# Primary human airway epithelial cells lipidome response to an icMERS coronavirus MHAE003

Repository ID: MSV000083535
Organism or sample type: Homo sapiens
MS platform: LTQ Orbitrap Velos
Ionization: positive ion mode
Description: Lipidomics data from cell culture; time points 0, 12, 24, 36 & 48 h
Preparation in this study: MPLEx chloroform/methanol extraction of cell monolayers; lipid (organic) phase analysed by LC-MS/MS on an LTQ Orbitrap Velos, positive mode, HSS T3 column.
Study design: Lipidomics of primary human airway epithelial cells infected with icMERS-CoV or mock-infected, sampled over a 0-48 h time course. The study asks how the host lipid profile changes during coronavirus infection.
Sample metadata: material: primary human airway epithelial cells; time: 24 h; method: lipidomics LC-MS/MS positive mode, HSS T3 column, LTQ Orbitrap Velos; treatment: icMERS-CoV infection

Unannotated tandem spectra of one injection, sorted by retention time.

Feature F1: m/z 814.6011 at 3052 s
797.7938(0.049) 796.8789(0.220) 782.8434(0.062) 756.7504(0.128) 755.8762(0.123) 755.1075(0.055) 630.5486(0.046) 629.7548(1.000) 628.7512(0.129) 627.8240(0.130) 227.1721(0.071) 184.0784(0.920)

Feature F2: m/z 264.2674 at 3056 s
255.0679(0.068) 247.8980(0.105) 247.2505(0.393) 246.1598(0.641) 221.2506(0.192) 207.1909(0.332) 206.2600(0.222) 204.1176(0.534) 193.2180(0.139) 192.1693(0.534) 180.1694(0.230) 179.2018(0.169) 167.1904(0.088) 162.2096(0.136) 148.1181(0.106) 133.1698(1.000) 132.1644(0.787) 110.1372(0.068)

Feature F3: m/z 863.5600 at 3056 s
806.4426(0.055) 577.5184(0.075) 576.0437(0.052) 550.2634(0.062) 446.4630(0.063) 432.2225(0.053) 309.2776(0.087) 264.2680(0.057) 233.0678(0.135) 185.0754(0.135) 184.0726(1.000) 163.9927(0.056)

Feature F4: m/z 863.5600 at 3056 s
845.7594(1.000) 844.7838(0.063) 831.6990(0.201) 732.6285(0.691) 731.6329(0.269) 730.5920(0.072) 701.7830(0.044) 603.6938(0.152) 581.4146(0.064) 577.6595(0.084) 539.6959(0.078) 521.5625(0.245) 520.5605(0.158)

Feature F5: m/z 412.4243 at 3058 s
395.4129(0.267) 394.4815(1.000) 393.3492(0.044) 382.2976(0.045) 377.3962(0.069) 376.4002(0.057) 366.3953(0.063) 356.4337(0.054) 354.4333(0.043) 338.4150(0.133) 301.2822(0.101) 300.3665(0.846) 212.2221(0.044)

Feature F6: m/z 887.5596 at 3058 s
627.5336(0.248) 284.0224(0.043) 283.0186(0.124) 184.0726(1.000)

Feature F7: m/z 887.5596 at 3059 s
869.6820(0.051) 756.6580(1.000) 627.6210(0.382)

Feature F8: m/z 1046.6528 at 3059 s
885.7886(0.421) 884.7832(1.000) 498.4664(0.050)

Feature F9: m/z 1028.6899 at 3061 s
1011.8250(0.179) 1010.8441(1.000) 1008.8459(0.068) 970.7631(0.098) 946.9288(0.068) 870.6681(0.120) 866.8202(0.188) 865.9827(0.069) 848.7389(0.084) 716.7744(0.066) 686.7299(0.080) 679.2935(0.076) 627.8397(0.084) 617.8356(0.066) 577.4993(0.072) 522.6807(0.160) 521.7212(0.200) 520.5869(0.123)

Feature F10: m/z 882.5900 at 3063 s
874.9642(0.076) 865.6818(0.135) 864.8134(0.378) 863.8304(0.089) 850.6152(0.067) 848.8970(0.077) 824.7769(0.314) 822.6057(0.093) 806.6011(0.107) 803.6707(0.094) 770.6492(0.077) 696.7815(0.080) 623.7225(0.192) 617.1819(0.094) 577.6802(1.000) 560.8495(0.086) 341.6849(0.076) 287.0447(0.108)

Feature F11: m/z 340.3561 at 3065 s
323.3813(0.242) 322.2973(1.000) 304.3743(0.175) 294.2628(0.065) 284.3084(0.178) 282.2604(0.069) 280.2764(0.082) 268.2168(0.083) 266.2299(0.808) 263.9845(0.085) 247.2050(0.088) 150.1729(0.068) 135.1557(0.097) 121.1327(0.068) 111.1510(0.147) 109.1122(0.172) 97.1315(0.104) 81.1162(0.117)

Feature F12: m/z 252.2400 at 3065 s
195.1624(0.099) 180.1372(1.000) 155.1216(0.053) 153.1088(0.300) 140.1327(0.178) 138.0878(0.287)

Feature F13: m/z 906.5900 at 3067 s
889.7521(0.209) 888.7118(1.000) 874.7534(0.163) 871.2583(0.146) 857.8523(0.142) 852.9652(0.100) 848.8091(0.215) 847.5858(0.129) 830.8774(0.098) 697.8708(0.098) 664.8721(0.109) 652.5981(0.135) 648.6967(0.291) 646.6051(0.549) 601.7059(0.343) 354.9888(0.140) 287.0556(0.139) 281.1587(0.096)

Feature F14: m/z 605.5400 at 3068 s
587.5693(0.165) 569.6959(0.043) 549.5632(0.144) 548.6724(0.072) 531.5832(0.207) 530.6024(0.272) 529.6742(0.046) 322.3304(0.344) 321.2921(0.351) 267.2462(0.215) 266.2557(0.913) 265.2629(1.000) 249.3032(0.049) 248.2691(0.217) 163.0882(0.050) 151.1755(0.049) 149.1451(0.068) 135.1167(0.102)

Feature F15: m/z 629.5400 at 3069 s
611.6490(0.098) 341.3576(0.694) 340.3425(1.000) 339.3577(0.466) 272.2339(0.079)

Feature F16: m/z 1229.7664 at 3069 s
1213.2117(0.733) 1212.2194(0.386) 1198.9788(0.231) 1170.0897(0.262) 1129.2073(0.417) 1116.1118(0.991) 1099.7216(0.440) 1098.2322(0.280) 1087.9368(0.708) 1034.0092(0.469) 1026.8998(0.315) 865.9502(0.262) 771.9686(0.242) 766.6514(0.308) 731.7857(0.295) 718.7953(0.290) 540.5848(1.000) 255.2336(0.278)

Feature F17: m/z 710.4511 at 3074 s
647.4206(0.444) 645.4949(0.059) 569.4540(0.312) 547.4715(0.225) 472.1246(0.064) 446.3724(0.063) 339.7007(0.077) 308.8134(0.062) 278.3428(0.087) 277.0625(0.057) 185.0755(0.195) 184.0724(1.000) 164.0070(0.317) 122.9886(0.057) 120.9658(0.150) 111.9518(0.055) 100.1112(0.073) 96.0610(0.055)

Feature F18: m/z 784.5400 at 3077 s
767.5934(0.121) 766.6067(0.713) 749.5518(0.087) 748.7097(0.077) 726.5698(0.093) 710.6968(0.146) 697.5359(0.725) 692.6368(0.063) 686.6322(0.291) 643.5828(0.949) 625.7031(0.100) 599.5800(1.000) 577.5795(0.583) 365.3158(0.067) 318.1982(0.068) 207.9354(0.875) 185.1354(0.081) 184.0136(0.867)

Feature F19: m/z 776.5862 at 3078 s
759.7079(0.081) 758.8135(0.275) 718.6870(0.303) 717.6201(0.179) 716.6626(0.070) 663.7244(0.055) 591.6433(0.402) 577.6970(0.095) 510.3316(0.058) 390.3983(0.145) 387.4097(0.070) 184.0243(1.000)

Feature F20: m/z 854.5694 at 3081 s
837.7468(0.719) 836.7483(1.000) 822.7472(0.500) 820.8359(0.210) 805.8752(0.192) 796.8948(0.354) 796.2771(0.327) 794.7473(0.922) 778.7557(0.204) 725.7839(0.199) 669.8602(0.395) 600.8351(0.223) 599.6788(0.285) 588.4046(0.325) 585.7458(0.271) 575.6675(0.345) 527.7195(0.170) 256.2619(0.240)

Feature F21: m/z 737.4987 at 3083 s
720.7112(0.053) 719.6616(0.186) 679.5441(1.000) 678.6296(0.053) 639.5284(0.251) 596.3026(0.072) 552.6046(0.676) 551.5667(0.052) 184.1156(0.126)

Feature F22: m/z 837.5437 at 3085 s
700.5842(0.069) 625.8768(0.059) 615.1749(0.074) 606.6451(0.058) 442.1119(0.075) 441.1858(0.062) 396.2132(0.064) 303.3184(0.070) 262.0803(0.077) 236.0874(0.126) 235.0833(0.319) 185.0767(0.144) 184.0727(1.000) 178.0580(0.062) 149.0510(0.063) 143.9292(0.071) 95.9115(0.061) 95.0207(0.069)

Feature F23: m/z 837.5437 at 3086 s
819.8136(0.573) 819.0618(0.186) 805.8364(0.191) 802.6031(0.298) 779.7428(0.369) 777.3512(0.155) 720.6390(0.175) 706.6536(0.231) 696.7601(0.141) 681.7573(0.168) 678.5898(0.202) 677.6637(0.142) 652.5815(1.000) 651.6744(0.136) 578.5859(0.225) 577.7230(0.210) 305.1676(0.121) 235.0908(0.158)

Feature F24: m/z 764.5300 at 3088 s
579.6495(1.000) 578.6664(0.195) 577.6709(0.158) 184.0732(0.095)

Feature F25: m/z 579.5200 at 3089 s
504.5844(0.360) 342.3395(0.356) 341.3561(0.203) 322.3032(0.421) 321.3340(0.319) 267.2406(0.217) 266.2548(1.000) 265.2809(0.922) 248.2851(0.225) 247.2370(0.166) 240.2685(0.405) 239.2691(0.526) 238.2036(0.196) 237.2321(0.225) 151.1581(0.121) 149.1203(0.122) 137.1219(0.130) 135.1306(0.164)

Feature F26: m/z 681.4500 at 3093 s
663.4422(0.479) 625.3653(0.044) 607.3802(1.000) 606.3773(0.208) 553.3334(0.082) 551.3171(0.838) 550.3144(0.342) 549.3123(0.047) 497.2710(0.064) 496.2674(0.040) 495.2543(0.128) 494.2519(0.098) 475.2583(0.055) 281.2463(0.052) 265.2714(0.040) 264.2674(0.078)

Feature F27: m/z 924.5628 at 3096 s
906.7394(0.081) 892.7961(0.041) 866.8818(0.051) 730.6311(1.000) 310.2861(0.094) 309.2443(0.136) 228.2412(0.050) 227.1777(0.072)

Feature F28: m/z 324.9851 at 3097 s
308.3582(0.124) 307.3465(1.000) 289.2909(0.277) 283.3244(0.123) 281.1415(0.064) 279.0760(0.174) 269.2682(0.267) 267.0581(0.201) 265.1586(0.270) 264.2294(0.123) 239.2665(0.099) 223.2379(0.070) 197.2059(0.073) 193.1556(0.065) 191.1920(0.072) 184.2136(0.059) 137.1343(0.055) 111.0460(0.076)

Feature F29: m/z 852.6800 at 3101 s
652.6500(0.104) 651.6458(0.053) 369.3994(0.048) 368.3990(0.057) 284.1688(0.049) 283.2818(1.000) 255.2537(0.219) 227.2331(0.608)

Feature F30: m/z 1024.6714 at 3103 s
1008.0593(0.059) 1006.8628(1.000) 992.9862(0.073) 983.9342(0.048) 966.7621(0.164) 965.5101(0.043) 955.8198(0.054) 862.6125(0.320) 844.8650(0.141) 839.7650(0.057) 700.8984(0.077) 682.7930(0.052) 624.5349(0.056) 579.1476(0.051) 538.6820(0.105) 520.6633(0.526) 295.2401(0.056) 281.2619(0.044)

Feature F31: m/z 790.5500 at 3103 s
606.2874(0.046) 605.6062(1.000) 604.6608(0.198) 603.6565(0.127) 184.0304(0.073)

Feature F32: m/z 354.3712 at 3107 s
337.2205(0.298) 336.1992(0.123) 175.0613(0.477) 103.0742(1.000)

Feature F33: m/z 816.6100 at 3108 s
799.7766(0.150) 798.7495(0.339) 784.7654(0.062) 758.6879(0.114) 757.6139(0.123) 756.5736(0.120) 731.7100(0.081) 631.6290(0.479) 629.6708(0.073) 603.6306(0.231) 518.4066(0.061) 285.3055(0.048) 284.2928(0.119) 283.2726(0.123) 196.0607(0.184) 195.1327(0.049) 184.9737(0.049) 183.9950(1.000)

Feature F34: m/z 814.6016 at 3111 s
776.7107(0.040) 757.5042(0.053) 756.7139(0.762) 630.5092(0.042) 629.7103(1.000) 628.7625(0.182) 627.7901(0.152) 619.5150(0.057) 283.2639(0.568) 184.1418(0.162)

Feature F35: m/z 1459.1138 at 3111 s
939.7395(1.000) 770.6637(0.091) 757.2886(0.043) 756.6362(0.789) 703.6884(0.520)

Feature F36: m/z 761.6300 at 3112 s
744.5839(0.052) 743.8132(0.072) 620.7616(0.284) 578.6538(0.125) 577.5172(0.042) 576.5900(1.000) 524.4580(0.048) 498.5364(0.041) 289.3355(0.042) 284.2921(0.048) 185.1003(0.125) 184.1296(0.417)

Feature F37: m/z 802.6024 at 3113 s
785.5364(0.048) 784.6033(0.147) 770.7336(0.070) 744.7330(0.124) 743.5911(1.000) 683.6633(0.058) 619.6378(0.154) 617.6125(0.130) 603.7325(0.302) 504.4558(0.061) 503.5237(0.052) 184.0843(0.851)

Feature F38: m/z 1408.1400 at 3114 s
888.8013(0.341) 887.8156(0.768) 886.8247(0.517) 718.7664(0.042) 705.7229(0.375) 704.7209(1.000) 703.7203(0.834)

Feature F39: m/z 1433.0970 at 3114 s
913.7206(1.000) 744.6760(0.080) 730.6572(0.773) 703.6864(0.566)

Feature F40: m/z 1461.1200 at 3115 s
941.7566(0.428) 940.7803(1.000) 939.8121(0.642) 771.7073(0.073) 770.7510(0.057) 758.7340(0.312) 757.7346(0.823) 756.6522(0.533) 731.5690(0.102) 730.7092(0.226) 705.6976(0.169) 704.7692(0.487) 703.8101(0.375)

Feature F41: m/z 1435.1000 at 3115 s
915.7589(0.405) 914.7614(1.000) 913.7463(0.614) 745.7087(0.083) 744.7219(0.055) 732.6770(0.270) 731.6896(0.700) 730.6610(0.592) 705.7078(0.169) 704.7782(0.569) 703.7244(0.435)

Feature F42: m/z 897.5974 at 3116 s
880.0106(0.477) 878.9357(0.230) 862.0403(0.155) 854.6469(0.165) 784.6584(0.152) 780.7080(1.000) 756.7019(0.622) 714.6569(0.166) 704.5343(0.298) 703.6888(0.431) 637.5981(0.185) 627.5568(0.152) 605.6082(0.142) 603.6720(0.271) 497.6921(0.161) 469.4384(0.146) 336.2539(0.201) 255.1326(0.187)

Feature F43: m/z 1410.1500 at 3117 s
186.0771(0.118) 185.0762(0.236) 184.0726(1.000) 124.9994(0.050)

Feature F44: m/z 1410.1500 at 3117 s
890.8363(0.197) 889.7842(0.624) 888.8135(0.629) 887.8396(0.428) 886.8959(0.134) 707.6873(0.137) 706.7084(0.594) 705.7076(1.000) 704.7308(0.766) 703.6753(0.294)

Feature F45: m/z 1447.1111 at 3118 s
927.8021(1.000) 758.6749(0.098) 745.3320(0.047) 744.6713(0.924) 703.6817(0.633)

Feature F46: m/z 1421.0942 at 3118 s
901.7129(1.000) 732.7272(0.085) 718.6824(0.881) 717.8005(0.044) 703.6888(0.602)

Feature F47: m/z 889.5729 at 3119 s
718.2290(0.045) 667.0339(0.054) 518.7083(0.052) 450.3659(0.053) 415.1989(0.045) 398.8157(0.053) 262.7935(0.042) 259.9845(0.049) 186.0775(0.116) 185.0761(0.236) 184.0726(1.000) 110.8412(0.048) 106.9372(0.054)

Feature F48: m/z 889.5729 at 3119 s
873.2010(0.071) 871.7919(0.242) 830.8405(0.067) 758.7642(1.000) 757.7133(0.319) 756.6597(0.103) 744.7484(0.079) 706.8158(0.621) 705.6171(0.209) 704.7357(0.351) 703.6560(0.048) 642.6021(0.049) 629.6740(0.845) 628.6575(0.128) 607.3916(0.059) 603.6349(0.137) 581.3850(0.060) 368.2759(0.049)

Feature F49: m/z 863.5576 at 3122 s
846.6466(0.057) 845.7794(1.000) 746.8210(0.059) 732.7330(0.448) 731.8126(0.106) 603.6660(0.269) 583.5002(0.074) 539.7026(0.053) 538.7520(0.042) 521.6307(0.270) 520.8766(0.126)

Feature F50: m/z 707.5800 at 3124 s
187.0802(0.073) 186.0769(0.312) 185.0762(0.307) 184.0725(1.000)

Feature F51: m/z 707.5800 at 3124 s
689.6620(0.098) 688.6951(0.076) 187.0842(0.089) 186.0409(0.336) 185.0115(0.323) 184.0271(1.000)

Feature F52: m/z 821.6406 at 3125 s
715.0410(0.073) 636.4456(0.076) 616.1741(0.061) 543.7695(0.068) 523.2591(0.149) 516.9280(0.060) 504.0833(0.066) 465.0653(0.068) 455.0168(0.062) 422.0570(0.064) 401.0709(0.068) 395.7590(0.070) 323.0045(0.061) 320.1139(0.061) 192.0576(0.066) 184.0728(0.258) 118.1414(0.272) 117.1381(1.000)

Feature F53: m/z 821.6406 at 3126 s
804.6547(0.079) 803.6816(0.205) 789.6771(0.333) 763.8958(0.041) 762.5426(0.092) 761.6818(0.366) 760.3174(0.041) 716.7850(0.060) 704.7499(1.000) 703.7169(0.184) 690.6744(0.185) 636.5995(0.060) 523.5071(0.126) 522.8547(0.089) 309.3147(0.050)

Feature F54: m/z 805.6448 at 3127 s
788.7783(0.090) 787.8433(0.164) 787.0726(0.049) 770.9872(0.069) 752.9534(0.050) 747.6729(0.060) 746.6429(1.000) 746.0181(0.109) 730.8134(0.073) 707.7606(0.076) 652.2586(0.050) 622.7062(0.178) 620.7015(0.260) 550.7616(0.070) 309.3850(0.125) 184.1040(0.084)

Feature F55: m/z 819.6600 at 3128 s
802.7314(0.084) 801.6196(0.129) 796.6685(0.042) 776.9279(0.042) 761.7302(0.152) 760.7679(0.104) 759.5968(1.000) 744.7782(0.058) 717.9310(0.095) 702.6550(0.111) 678.7512(0.056) 636.6428(0.085) 634.7183(0.120) 627.7405(0.397) 537.7356(0.085) 521.3380(0.514) 246.2052(0.079) 184.1378(0.042)

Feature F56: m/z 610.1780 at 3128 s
418.9935(0.110) 415.0352(0.107) 400.9834(0.104) 355.0688(1.000) 344.9754(0.063) 299.0606(0.253) 285.0085(0.382) 281.0500(0.121) 255.2307(0.166) 239.0939(0.193) 221.0835(0.254) 167.0549(0.080) 149.0443(0.171)

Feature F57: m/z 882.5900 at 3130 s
864.8788(1.000) 850.6919(0.131) 847.9014(0.084) 842.3716(0.111) 825.6793(0.075) 824.7457(0.177) 823.7271(0.075) 822.7964(0.091) 820.2075(0.096) 795.5873(0.085) 793.1338(0.093) 760.3937(0.084) 697.5427(0.211) 684.7327(0.098) 629.0085(0.093) 627.6853(0.126) 603.6749(0.121) 587.6147(0.086)

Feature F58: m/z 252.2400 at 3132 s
195.2157(0.086) 180.2002(1.000) 155.1762(0.056) 153.1179(0.297) 140.1465(0.183) 138.1229(0.241)

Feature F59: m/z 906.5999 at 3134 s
888.8027(0.244) 875.7506(0.228) 849.2864(0.259) 848.6467(1.000) 828.2269(0.291) 818.7230(0.184) 793.7098(0.175) 765.7056(0.322) 707.7950(0.411) 682.1882(0.388) 629.8214(0.196) 577.8256(0.276) 545.8760(0.193) 511.6884(0.190) 466.3566(0.328) 355.0332(0.326) 325.1045(0.313) 309.2960(0.537)

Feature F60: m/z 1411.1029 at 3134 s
891.7480(0.120) 890.7612(0.130) 889.7319(0.117) 720.7001(0.118) 708.6443(0.091) 707.6707(0.130) 706.6523(1.000) 705.6962(0.077) 704.6943(0.087) 703.7703(0.049)

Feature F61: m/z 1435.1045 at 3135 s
914.7549(0.044) 913.7504(0.054) 745.7137(0.077) 744.6929(0.126) 731.6914(0.508) 730.6838(1.000) 721.6923(0.055) 720.7051(0.119) 707.6914(0.403) 706.7198(0.890) 705.9955(0.052)

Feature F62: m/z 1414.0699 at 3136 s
890.7849(0.061) 889.7986(0.044) 722.7189(0.044) 721.6895(0.145) 720.6876(0.112) 708.6477(0.285) 707.6635(1.000) 706.6984(0.879)

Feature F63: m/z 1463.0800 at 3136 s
1404.2310(0.048) 940.8042(0.044) 939.8539(0.049) 889.7568(0.062) 771.7130(0.070) 770.7260(0.168) 757.7099(0.445) 756.7160(1.000) 732.7091(0.053) 731.6751(0.054) 721.7568(0.057) 720.7018(0.113) 707.6826(0.400) 706.6434(0.854)

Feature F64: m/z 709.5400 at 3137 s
186.0770(0.250) 185.0764(0.328) 184.0727(1.000)

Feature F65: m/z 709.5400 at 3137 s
186.0376(0.185) 185.0348(0.347) 184.0267(1.000)

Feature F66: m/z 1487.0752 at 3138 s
1429.3182(0.048) 966.9172(0.049) 965.8068(0.072) 889.8514(0.041) 796.6917(0.134) 784.7142(0.043) 783.7546(0.075) 782.7485(1.000) 781.8033(0.049) 758.7515(0.041) 757.7353(0.147) 756.7400(0.137) 731.6910(0.117) 730.6775(0.115) 720.7120(0.116) 707.6007(0.041) 706.6216(0.780)

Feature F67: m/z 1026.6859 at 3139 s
1008.8842(0.048) 864.8635(0.282) 864.1830(0.099) 702.5813(0.159) 540.5820(1.000) 522.5613(0.185)

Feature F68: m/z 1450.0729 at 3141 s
1391.1748(0.052) 927.7408(0.075) 758.7345(0.138) 744.6945(1.000) 720.6855(0.132) 706.6255(0.803)

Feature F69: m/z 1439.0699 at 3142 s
1380.1510(0.049) 1379.2163(0.094) 915.7485(0.048) 891.9003(0.052) 746.6863(0.110) 745.7052(0.151) 744.6736(0.054) 733.6675(0.187) 732.6718(0.843) 731.6772(1.000) 730.6689(0.494) 722.7092(0.082) 721.7170(0.138) 720.7236(0.083) 709.6512(0.149) 708.6731(0.596) 707.6714(0.817) 706.6950(0.591)

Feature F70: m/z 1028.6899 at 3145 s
1010.9435(0.053) 866.8165(0.523) 865.9047(0.212) 704.8317(0.185) 703.6812(0.159) 702.5977(0.088) 542.6174(0.929) 541.6140(1.000) 540.6149(0.689) 524.7272(0.144) 523.7319(0.128) 522.6384(0.099)

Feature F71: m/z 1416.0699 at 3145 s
186.0771(0.116) 185.0764(0.220) 184.0728(1.000) 124.9995(0.045)

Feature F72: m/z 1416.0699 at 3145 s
1356.2358(0.050) 892.8027(0.056) 891.8252(0.059) 890.7014(0.043) 723.6558(0.079) 722.6724(0.143) 721.6558(0.142) 720.7060(0.042) 710.6414(0.122) 709.6593(0.557) 708.6691(1.000) 707.6707(0.828) 706.6671(0.344)

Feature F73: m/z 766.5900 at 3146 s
749.6963(0.080) 748.6559(0.065) 708.6980(1.000) 707.6266(0.938) 625.7222(0.208) 583.5879(0.130) 581.7253(0.141) 579.4766(0.082) 377.4082(0.048)

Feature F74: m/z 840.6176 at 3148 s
826.3215(0.061) 823.7233(0.096) 822.8391(0.169) 808.8873(0.148) 782.7593(0.320) 780.7034(0.055) 765.6735(0.042) 709.6599(1.000) 708.6400(0.552) 707.7252(0.450) 655.7052(0.679) 654.7159(0.106) 653.7778(0.061) 585.6843(0.043) 459.5003(0.048) 309.3594(0.509) 184.9372(0.095) 184.0065(0.469)
